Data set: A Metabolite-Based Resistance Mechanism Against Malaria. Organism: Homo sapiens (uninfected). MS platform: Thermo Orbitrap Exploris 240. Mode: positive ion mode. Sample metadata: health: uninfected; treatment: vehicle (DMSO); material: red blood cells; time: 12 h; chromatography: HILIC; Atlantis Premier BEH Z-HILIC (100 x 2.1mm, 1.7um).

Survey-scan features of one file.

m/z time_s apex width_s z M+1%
890.2914 839 7.5e4 7 - -
891.4109 839 7.4e4 19 - -
844.3289 839 7.1e4 21 - -
797.7883 839 6.1e4 8 - -
839.3873 840 5.9e4 7 - -
843.1075 840 5.8e4 5 - -
885.4629 841 1.0e5 6 - -
796.4736 841 9.4e4 12 - -
898.0546 841 8.5e4 5 - -
840.7759 841 6.9e4 6 - -
721.2394 842 2.0e5 4 - -
796.1572 842 1.1e5 6 - -
857.7689 842 7.4e4 18 - -
796.1030 842 7.2e4 4 - -
802.5758 842 6.7e4 9 - -
888.9380 842 6.5e4 7 - -
757.6508 843 9.2e4 12 - -
184.0729 844 2.4e5 77 - -
688.5470 844 7.2e4 6 - -
839.6100 844 6.8e4 6 - -
888.2318 844 1.0e5 15 - -
892.8794 844 8.5e4 20 - -
891.6445 844 7.5e4 13 - -
798.0008 844 5.8e4 7 - -
799.6861 845 1.2e5 6 - -
892.4103 845 6.7e4 10 - -
846.6074 846 7.9e4 6 - -
882.4647 846 7.6e4 24 - -
844.2750 846 7.3e4 7 - -
795.9978 846 6.3e4 6 - -
897.9962 846 5.8e4 7 - -
843.6106 847 3.0e5 7 - -
757.0007 847 9.8e4 4 - -
846.9969 847 8.4e4 14 - -
723.4773 847 6.7e4 9 - -
894.4656 847 6.1e4 6 - -
608.0875 848 1.8e5 8 - -
838.6064 848 1.5e5 7 - -
798.0517 848 9.0e4 9 - -
688.5924 848 6.2e4 8 - -
